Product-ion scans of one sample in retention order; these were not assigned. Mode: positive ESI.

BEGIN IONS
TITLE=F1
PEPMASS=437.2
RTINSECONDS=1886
121.1 2
125.0 2
157.1 3
163.0 2
169.1 2
175.0 2
185.1 2
189.0 2
205.0 2
211.0 2
213.0 2
217.0 2
221.1 2
228.1 2
231.1 2
240.1 2
253.1 2
259.1 6
260.1 2
262.1 2
273.1 2
303.1 28
304.1 3
305.1 2
321.1 2
333.2 2
435.2 2
437.2 100
END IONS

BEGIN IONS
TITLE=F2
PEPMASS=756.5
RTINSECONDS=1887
85.9 6
86.1 4
119.1 6
125.3 5
145.1 5
147.0 25
147.0 4
184.0 5
184.1 100
307.3 5
308.3 5
317.1 4
361.3 7
362.3 8
363.2 5
392.3 5
437.2 9
438.2 7
500.3 5
551.5 9
573.5 15
574.5 15
612.5 7
613.5 8
614.5 5
697.5 17
698.5 4
756.5 17
END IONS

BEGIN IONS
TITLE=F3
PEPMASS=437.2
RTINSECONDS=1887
85.7 2
119.1 2
157.1 2
159.0 2
161.0 2
163.0 4
167.0 2
169.0 4
169.1 2
187.0 2
191.0 2
198.0 2
215.0 3
233.3 2
259.1 13
260.1 2
303.1 34
304.1 7
305.1 2
341.1 2
349.2 2
366.0 2
377.2 2
437.2 100
END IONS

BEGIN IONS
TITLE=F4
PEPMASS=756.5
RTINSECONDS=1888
70.5 5
99.0 4
147.0 31
149.1 5
169.1 4
175.1 4
184.1 100
185.1 6
187.1 4
226.9 7
242.2 4
284.9 4
361.3 8
362.3 6
392.3 4
408.2 4
415.2 4
438.2 8
452.4 5
453.2 7
551.5 10
573.5 15
574.5 7
612.5 4
613.5 4
697.5 13
698.5 6
756.6 14
END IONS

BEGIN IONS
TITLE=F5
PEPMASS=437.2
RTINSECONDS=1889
95.1 3
109.6 2
119.1 2
141.0 2
151.0 2
155.0 2
157.1 4
159.0 2
169.0 5
169.1 2
171.0 2
184.1 3
215.0 2
229.1 4
231.1 2
240.0 2
250.4 3
259.1 8
260.1 2
274.1 3
276.1 2
289.1 2
303.1 30
304.1 4
368.3 2
435.3 2
437.0 2
437.2 100
END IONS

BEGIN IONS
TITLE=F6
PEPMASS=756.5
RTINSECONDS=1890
62.7 5
96.8 4
112.7 5
121.1 4
130.0 6
137.1 5
147.0 33
184.1 100
185.1 7
215.2 5
226.9 4
239.2 4
243.2 6
269.0 5
361.3 13
362.3 5
400.9 5
441.2 8
453.2 7
490.9 4
547.1 4
551.5 9
552.5 5
564.8 4
573.5 13
697.5 15
698.5 6
756.6 21
END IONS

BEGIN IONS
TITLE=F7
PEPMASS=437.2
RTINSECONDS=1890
131.0 2
133.1 2
153.0 2
159.0 2
163.0 2
169.1 3
185.0 2
185.0 2
189.0 2
191.0 2
197.0 2
198.0 2
201.0 2
213.0 2
241.6 2
259.1 3
266.6 2
289.1 2
292.2 2
301.9 2
302.1 2
303.1 39
304.1 2
331.2 2
377.2 2
426.0 2
435.6 2
437.2 100
END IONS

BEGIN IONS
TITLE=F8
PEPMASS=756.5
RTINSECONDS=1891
60.0 5
103.8 5
119.1 5
122.2 5
125.0 5
147.0 24
148.0 5
148.1 5
184.1 100
239.3 5
269.2 5
361.3 10
362.3 6
367.3 5
370.1 5
437.2 10
441.2 10
451.2 6
493.4 6
541.9 5
573.5 9
574.5 17
694.9 10
697.5 25
698.5 14
698.5 5
699.5 5
756.5 23
END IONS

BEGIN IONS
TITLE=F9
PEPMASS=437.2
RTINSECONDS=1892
93.1 4
107.1 3
125.1 3
155.0 3
159.0 5
163.0 3
169.0 2
177.0 3
178.3 4
183.0 3
184.9 3
201.1 3
217.1 3
229.1 3
239.1 3
250.9 3
258.0 3
258.1 3
259.1 3
268.1 3
283.1 3
289.1 3
303.1 42
304.1 4
304.1 10
378.2 4
437.2 100
437.3 5
END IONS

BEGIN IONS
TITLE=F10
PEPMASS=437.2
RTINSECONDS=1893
87.7 4
104.1 4
107.0 3
121.1 4
131.0 3
147.0 4
159.1 3
163.1 3
169.0 4
175.0 3
185.0 4
185.0 3
199.0 4
204.1 3
229.1 3
259.1 6
275.1 3
303.1 25
304.1 11
370.2 4
419.2 2
434.9 3
437.2 100
END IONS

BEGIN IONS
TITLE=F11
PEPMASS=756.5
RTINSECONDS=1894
117.1 3
125.0 3
147.0 21
156.1 3
159.0 3
173.2 3
184.1 100
185.1 10
189.1 3
203.2 6
219.2 3
241.2 4
323.3 3
361.3 6
362.3 4
392.3 4
437.2 4
438.2 5
444.9 3
453.2 5
504.3 4
551.5 9
552.5 3
573.5 6
574.5 4
697.5 14
698.5 6
756.5 15
END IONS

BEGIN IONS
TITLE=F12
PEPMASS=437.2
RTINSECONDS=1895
51.4 5
104.1 4
123.1 5
127.0 4
133.0 4
143.0 4
163.0 6
163.9 4
167.0 4
169.0 5
170.0 4
177.0 5
191.1 5
200.9 4
204.0 4
213.0 4
221.0 4
240.1 5
247.1 4
259.1 12
283.3 5
303.1 39
304.1 7
321.1 5
335.0 4
384.2 4
429.5 4
437.2 100
END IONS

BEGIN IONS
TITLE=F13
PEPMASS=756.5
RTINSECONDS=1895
67.4 4
124.1 5
125.0 7
132.1 4
147.0 25
159.0 8
161.1 3
184.1 100
185.1 3
204.2 4
215.1 4
226.9 8
242.9 3
281.2 4
361.3 6
389.3 3
389.3 3
392.3 5
437.2 4
441.2 3
453.2 4
453.2 3
500.3 3
551.5 5
573.5 10
697.5 14
698.5 9
756.5 19
END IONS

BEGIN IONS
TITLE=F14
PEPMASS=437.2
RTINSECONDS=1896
48.9 5
129.1 4
162.9 5
167.0 5
169.0 4
171.0 5
173.0 3
191.0 6
192.0 5
199.0 5
201.0 5
209.1 4
213.0 6
240.1 3
259.1 4
262.7 6
289.1 5
303.1 34
304.1 6
315.1 6
434.9 4
437.2 100
END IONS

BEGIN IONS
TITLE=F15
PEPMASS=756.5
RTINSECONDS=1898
53.5 3
91.0 4
102.5 3
117.1 4
118.6 4
125.0 4
147.0 44
159.0 4
163.3 4
183.3 4
184.1 100
185.1 6
185.1 3
191.2 4
361.3 6
362.9 4
372.9 4
415.1 3
439.2 4
478.3 3
572.3 4
573.5 18
574.5 7
613.6 4
697.5 16
698.5 8
699.5 5
756.5 29
END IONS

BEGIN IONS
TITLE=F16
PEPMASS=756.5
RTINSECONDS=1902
50.9 3
86.1 3
104.1 2
140.4 3
147.0 18
157.1 3
159.0 3
165.0 3
184.1 100
185.1 3
201.1 3
223.1 3
239.1 2
279.2 3
294.3 3
338.1 4
344.2 3
362.3 2
390.3 2
392.3 2
482.8 3
551.5 3
573.5 8
574.5 4
576.5 5
697.5 13
698.5 11
756.5 16
END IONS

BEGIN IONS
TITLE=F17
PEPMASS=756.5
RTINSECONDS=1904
68.2 4
73.2 4
81.8 6
86.1 4
129.8 5
134.1 4
146.4 5
147.0 47
158.4 4
184.1 100
185.1 6
186.1 4
294.3 4
362.3 8
392.3 5
437.2 7
438.2 6
480.3 5
551.5 6
551.5 4
573.5 9
574.5 7
697.5 13
698.5 9
699.5 5
704.6 4
725.5 4
756.5 11
END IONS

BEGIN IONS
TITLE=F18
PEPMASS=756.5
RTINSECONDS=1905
94.2 4
105.3 3
105.3 3
109.1 4
112.8 4
121.1 4
147.0 36
148.0 4
184.1 100
185.1 6
227.0 10
306.9 6
341.0 4
361.3 7
393.3 4
404.9 4
500.3 5
551.5 7
552.5 5
553.5 4
573.5 11
574.5 7
612.5 4
697.5 13
698.5 7
699.5 7
725.6 4
756.5 13
END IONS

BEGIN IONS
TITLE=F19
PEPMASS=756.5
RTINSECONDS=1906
60.7 3
70.2 4
86.9 3
98.1 3
147.0 21
148.0 4
150.1 3
171.1 3
184.1 100
203.2 3
231.2 3
237.1 3
362.3 5
362.3 3
362.9 3
390.3 3
437.2 3
500.3 3
551.5 8
573.5 13
614.5 3
615.6 3
697.5 10
698.5 4
699.5 3
704.6 3
756.5 14
756.8 3
END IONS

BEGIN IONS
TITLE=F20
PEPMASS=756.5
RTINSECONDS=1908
60.3 5
97.1 5
127.2 5
141.2 5
147.0 31
169.1 4
184.1 100
185.1 9
226.9 7
286.9 6
294.9 5
323.8 4
338.1 7
361.3 7
389.3 6
393.3 5
441.2 7
551.5 7
552.5 6
573.5 6
573.5 16
574.5 7
603.1 5
614.5 5
697.5 26
698.5 7
699.5 6
756.5 19
END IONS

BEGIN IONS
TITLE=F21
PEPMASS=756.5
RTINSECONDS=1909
51.8 5
57.6 4
79.1 5
80.1 4
90.0 4
117.1 4
125.0 4
147.0 37
158.6 4
184.1 100
185.1 9
203.2 4
240.9 4
361.3 6
362.9 4
393.3 5
394.3 4
440.3 4
478.3 4
514.1 4
542.5 4
551.5 6
573.5 11
574.5 5
697.5 12
698.5 7
756.5 26
756.6 4
END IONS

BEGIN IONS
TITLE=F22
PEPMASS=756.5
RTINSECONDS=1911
51.6 4
102.1 5
107.1 4
125.0 4
147.0 34
167.2 4
181.7 5
184.1 100
185.1 7
198.1 4
202.2 5
203.2 4
313.3 5
361.3 17
362.3 4
393.3 4
406.9 4
418.0 4
437.2 6
441.2 5
478.3 5
551.5 8
573.5 10
697.5 15
698.5 5
704.1 5
726.5 6
756.5 24
END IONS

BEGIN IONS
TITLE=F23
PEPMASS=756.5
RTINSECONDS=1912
53.9 5
70.5 4
122.1 5
125.2 4
131.4 4
147.0 21
148.0 4
158.1 4
166.6 4
183.6 4
184.1 100
234.2 4
258.2 5
348.9 5
361.3 6
362.3 4
441.2 4
478.4 4
501.0 4
551.5 7
552.5 6
573.5 13
574.5 5
695.5 5
697.5 19
697.6 4
698.5 8
756.6 19
END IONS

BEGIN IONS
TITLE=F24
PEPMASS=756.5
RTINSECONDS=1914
53.7 4
58.7 5
99.0 4
125.0 3
147.0 22
148.0 4
184.0 4
184.1 100
185.1 6
188.2 4
226.8 5
226.9 6
266.0 5
361.3 11
362.3 6
389.3 5
392.3 4
398.9 4
419.3 4
478.3 4
512.9 4
524.3 4
551.5 8
573.5 13
666.5 4
697.5 12
698.5 12
756.6 16
END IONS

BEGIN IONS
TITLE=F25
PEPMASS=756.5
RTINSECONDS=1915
51.6 3
82.0 3
96.8 3
125.0 6
130.1 3
132.3 3
147.0 31
169.1 3
173.1 3
183.8 3
184.1 100
185.1 7
202.3 3
299.1 3
312.3 3
361.3 4
390.3 3
393.3 3
442.2 4
501.3 3
552.5 4
573.5 6
574.5 6
697.5 8
698.5 5
725.6 3
726.6 4
756.5 12
END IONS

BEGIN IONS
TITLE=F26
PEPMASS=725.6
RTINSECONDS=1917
109.1 9
121.0 8
126.1 9
147.0 13
184.1 34
227.0 8
227.2 8
252.9 7
267.9 7
285.1 9
306.9 7
362.3 8
387.1 9
438.2 7
520.5 5
542.5 27
543.5 14
577.5 8
666.4 7
666.5 100
666.6 7
667.5 32
668.5 9
670.5 9
725.6 58
END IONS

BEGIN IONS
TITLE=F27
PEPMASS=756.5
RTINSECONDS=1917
121.1 4
125.0 3
133.1 3
147.0 36
159.0 4
165.0 4
184.1 100
185.1 7
196.0 4
203.2 4
218.9 4
226.9 3
294.9 4
304.9 4
361.3 9
362.9 11
363.3 3
390.3 7
393.3 4
467.3 4
551.5 5
552.5 4
572.5 4
573.5 10
695.5 5
697.5 13
698.5 6
756.5 23
END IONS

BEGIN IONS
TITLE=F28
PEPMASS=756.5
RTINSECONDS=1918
53.6 4
66.5 4
105.6 4
111.1 4
146.8 4
147.0 37
154.3 5
159.0 5
184.1 100
185.1 7
187.2 5
226.9 5
352.9 4
352.9 5
361.3 5
362.2 4
392.3 4
398.3 4
429.8 4
441.2 4
551.5 11
552.5 5
572.5 4
573.5 12
613.5 5
697.5 21
698.5 16
756.5 15
END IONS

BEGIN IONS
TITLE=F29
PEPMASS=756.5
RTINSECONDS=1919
49.9 3
95.1 3
119.5 3
138.5 3
147.0 32
147.0 4
148.0 3
159.1 3
183.9 3
184.1 100
185.1 7
203.2 3
219.1 3
269.2 3
345.2 3
361.3 4
362.3 6
430.9 3
467.3 4
551.5 9
552.5 4
573.5 11
574.5 4
697.5 12
698.5 5
699.5 3
699.5 3
756.6 12
END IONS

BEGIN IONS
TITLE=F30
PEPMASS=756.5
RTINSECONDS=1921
50.1 5
56.0 5
104.1 5
104.4 5
108.1 5
121.1 4
147.0 48
159.0 5
162.1 4
165.2 5
166.1 4
184.1 100
185.1 10
239.1 4
337.1 5
338.1 5
361.3 7
362.3 6
390.3 9
441.2 4
500.0 4
551.5 10
573.5 12
574.5 8
697.5 15
698.5 11
699.5 5
756.5 24
END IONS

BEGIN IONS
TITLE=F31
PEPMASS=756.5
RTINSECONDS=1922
83.3 4
94.8 4
99.7 4
125.0 4
134.1 4
147.0 37
159.4 4
184.1 100
185.1 6
191.1 5
201.1 4
361.3 5
361.4 5
362.3 7
390.3 5
391.3 5
392.3 5
393.3 6
441.4 4
500.3 5
551.5 9
553.5 4
573.5 22
574.5 8
697.5 17
698.5 7
699.5 5
756.5 15
END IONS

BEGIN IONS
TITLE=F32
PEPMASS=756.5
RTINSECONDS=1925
107.1 4
125.0 6
135.1 4
147.0 50
165.0 6
183.5 3
184.1 100
185.1 11
206.1 4
213.1 3
227.0 7
280.9 3
281.3 4
287.2 4
326.9 3
330.3 4
361.3 5
394.3 4
441.2 5
551.5 6
552.5 10
573.5 13
574.5 5
697.5 7
698.5 14
726.6 6
754.6 5
756.6 24
END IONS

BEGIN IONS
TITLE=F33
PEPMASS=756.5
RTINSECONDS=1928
45.9 4
125.0 3
146.7 4
147.0 21
155.0 3
159.0 3
179.2 3
183.6 3
184.1 100
185.1 10
191.2 4
206.1 3
217.1 4
226.9 4
269.2 4
337.1 7
392.3 5
441.2 3
496.3 4
500.3 4
573.5 9
574.5 5
614.6 5
666.5 5
697.5 13
698.5 8
699.5 5
756.6 21
END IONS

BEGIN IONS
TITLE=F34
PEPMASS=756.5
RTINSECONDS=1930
97.1 3
147.0 22
149.1 3
184.1 100
185.1 16
204.2 3
226.9 4
242.9 4
261.2 3
280.9 4
331.3 3
337.1 4
339.1 4
361.3 5
362.3 4
362.9 5
500.3 3
551.5 10
573.5 11
574.5 5
575.5 4
595.5 3
615.4 3
697.5 9
698.5 5
699.5 5
754.8 4
756.5 14
END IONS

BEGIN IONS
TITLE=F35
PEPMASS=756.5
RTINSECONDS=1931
51.4 5
68.3 4
125.1 4
129.0 7
129.1 4
135.1 5
147.0 42
159.1 5
176.0 4
180.4 5
183.8 5
184.1 100
212.1 5
361.3 6
370.9 4
437.2 7
551.5 11
553.2 4
573.5 23
574.5 7
575.5 7
611.5 5
695.5 4
697.5 29
698.5 7
699.5 8
743.8 5
756.5 18
END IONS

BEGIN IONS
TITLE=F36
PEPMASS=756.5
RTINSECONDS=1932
77.5 4
87.1 4
125.1 4
133.1 6
147.0 32
166.1 3
175.2 3
183.6 4
184.0 4
184.1 100
185.1 9
218.2 3
287.2 3
288.9 4
295.0 3
337.1 5
338.1 6
347.2 3
357.5 3
358.3 4
361.3 5
362.3 3
573.5 22
574.5 10
697.5 20
698.5 5
725.6 4
756.5 23
END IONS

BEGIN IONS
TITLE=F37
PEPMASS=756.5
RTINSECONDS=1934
104.1 3
143.1 3
147.0 27
147.1 3
159.0 5
183.7 3
184.1 100
185.1 8
269.1 3
295.4 3
308.3 4
353.1 3
361.3 6
362.3 5
391.3 4
393.3 4
407.2 4
478.3 5
490.8 3
500.3 4
551.5 9
573.5 10
574.5 7
575.5 3
697.5 22
699.5 5
726.6 4
756.5 18
END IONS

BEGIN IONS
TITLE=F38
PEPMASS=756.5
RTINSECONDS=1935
48.6 5
90.4 4
91.4 4
123.1 6
130.1 4
147.0 19
159.0 4
184.1 100
185.1 9
189.2 4
226.9 4
270.2 4
317.1 4
337.1 4
339.1 4
361.3 7
362.3 6
362.9 6
438.2 5
551.5 9
573.5 11
574.5 9
695.4 4
695.5 6
697.5 21
725.5 5
734.6 4
756.5 20
END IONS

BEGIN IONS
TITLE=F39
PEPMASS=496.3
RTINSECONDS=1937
64.4 6
102.7 4
104.1 30
105.1 5
108.2 4
125.0 4
126.9 3
129.0 3
154.6 4
159.0 8
166.1 2
184.1 100
185.1 10
186.1 4
191.0 3
226.9 5
258.1 3
258.3 3
259.1 3
313.3 11
350.3 3
478.3 5
496.3 6
END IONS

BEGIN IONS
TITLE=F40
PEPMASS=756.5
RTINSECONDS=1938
58.1 3
61.3 4
67.9 4
117.1 4
147.0 30
184.1 100
185.1 3
226.9 4
263.1 3
307.3 3
309.3 3
361.3 6
362.3 5
363.3 4
392.3 3
429.1 3
480.9 3
551.5 5
553.5 3
573.5 13
574.5 5
575.5 4
578.6 4
613.5 8
697.5 17
698.5 12
699.5 5
756.5 14
END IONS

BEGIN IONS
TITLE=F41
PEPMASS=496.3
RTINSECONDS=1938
88.6 4
103.4 3
103.6 4
104.0 4
104.1 52
105.1 5
125.0 7
126.0 4
159.0 14
179.9 3
184.1 100
185.1 12
227.0 7
258.1 3
283.3 3
313.3 8
314.3 6
332.6 3
357.9 3
361.2 3
419.2 3
438.2 3
452.0 4
478.3 2
478.3 5
480.3 4
496.3 6
END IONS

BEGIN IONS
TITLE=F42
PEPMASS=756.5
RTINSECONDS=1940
85.6 4
121.1 4
125.1 4
147.0 51
159.0 4
165.0 5
184.1 100
185.1 4
203.2 4
210.6 4
270.2 4
307.3 4
313.2 4
361.3 4
363.3 5
390.3 4
420.9 5
551.5 13
571.5 4
573.5 8
574.5 5
613.5 4
667.5 5
697.5 16
698.5 13
699.5 5
754.5 4
756.6 32
END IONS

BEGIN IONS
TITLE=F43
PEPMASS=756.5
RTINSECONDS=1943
69.2 3
104.0 3
104.1 4
107.1 3
125.0 4
130.2 4
147.0 34
147.8 3
184.1 100
185.1 8
193.2 4
199.1 5
227.0 3
280.3 3
361.3 5
362.3 9
441.2 3
478.3 3
479.3 3
500.3 4
551.5 7
552.5 3
573.5 15
575.5 5
680.0 3
697.5 19
698.5 8
756.5 20
END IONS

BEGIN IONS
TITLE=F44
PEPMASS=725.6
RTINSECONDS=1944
70.4 7
104.1 7
131.1 7
147.0 21
159.0 10
175.1 8
184.1 34
206.1 7
253.9 8
276.6 9
288.9 7
295.5 8
355.1 7
361.3 7
444.9 7
445.7 7
520.5 8
522.5 7
524.3 12
542.5 48
543.5 14
544.5 10
666.5 100
667.5 35
668.5 14
669.5 10
683.3 7
725.6 38
END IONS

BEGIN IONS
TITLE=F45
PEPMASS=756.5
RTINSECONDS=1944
100.7 4
125.0 7
126.0 4
147.0 47
165.0 4
172.6 4
183.6 4
184.0 4
184.1 100
185.1 13
216.9 4
226.9 7
284.9 4
361.3 10
362.3 4
366.3 4
420.9 4
437.2 5
438.2 4
551.5 6
553.5 4
573.5 14
574.5 5
589.5 4
613.5 5
697.5 18
698.5 6
756.5 18
END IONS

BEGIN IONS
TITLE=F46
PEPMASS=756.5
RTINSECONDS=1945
82.5 3
121.1 3
125.0 5
132.3 4
135.1 4
147.0 42
148.0 4
167.1 4
183.9 5
184.1 100
184.1 4
184.4 4
185.1 11
229.2 3
239.1 3
361.3 4
362.3 6
367.2 5
370.3 3
500.3 3
551.5 12
572.7 4
573.5 15
574.5 4
697.5 9
698.5 4
756.5 3
756.5 25
END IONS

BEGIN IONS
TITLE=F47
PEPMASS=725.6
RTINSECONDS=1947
60.8 8
104.1 7
147.0 17
184.1 32
185.1 8
203.2 6
227.0 8
260.9 11
388.8 6
409.2 8
437.2 7
524.3 4
542.5 65
543.1 7
543.5 26
544.5 6
545.5 7
659.2 7
666.5 100
667.5 28
668.5 15
669.5 6
681.5 7
725.6 46
END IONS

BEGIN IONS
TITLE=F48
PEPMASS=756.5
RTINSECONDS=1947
78.6 4
99.0 3
121.2 3
135.2 3
147.0 48
147.1 4
157.1 5
165.0 4
184.1 100
185.1 10
189.2 3
203.2 3
258.1 4
307.3 3
309.3 3
389.3 3
392.3 4
478.3 3
500.3 4
526.3 3
551.5 4
552.5 5
573.5 13
574.5 4
612.5 3
697.5 16
698.5 3
756.6 15
END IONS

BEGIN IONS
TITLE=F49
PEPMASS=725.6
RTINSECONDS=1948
99.0 9
119.1 11
147.0 16
159.0 10
164.0 8
184.1 22
185.1 9
206.0 9
226.9 11
257.2 9
306.2 11
311.1 8
359.3 9
520.5 6
524.3 21
525.3 6
542.5 100
543.5 9
544.5 11
666.5 88
666.6 8
667.5 50
668.5 10
669.5 7
670.5 7
725.5 36
END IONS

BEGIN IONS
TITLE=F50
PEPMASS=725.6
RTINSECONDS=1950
105.1 6
108.1 8
147.0 24
151.2 7
159.0 8
184.1 20
185.1 10
226.9 17
266.0 8
280.2 7
289.0 7
311.1 9
388.2 7
503.5 7
520.5 5
537.3 8
542.5 40
542.6 6
542.8 6
543.5 33
544.5 6
573.5 6
666.5 100
667.5 60
668.5 24
725.6 53
END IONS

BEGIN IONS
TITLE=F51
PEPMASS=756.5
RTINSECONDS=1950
45.7 3
74.8 3
97.4 3
117.1 4
123.3 3
147.0 26
169.2 3
183.7 4
184.1 100
185.1 5
271.2 3
361.3 7
362.3 3
389.3 3
390.3 4
419.3 3
478.3 5
489.1 3
551.5 3
552.5 3
573.5 9
574.5 4
574.5 4
614.5 3
697.5 13
698.5 8
699.5 5
756.5 18
END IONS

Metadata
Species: Homo sapiens
Instrument: maXis
Method: maXis instrument, HPLC
Clinical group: non-CF healthy
Material: sputum
Study: CF sputum HPLC CF v non-CF maxis
Repository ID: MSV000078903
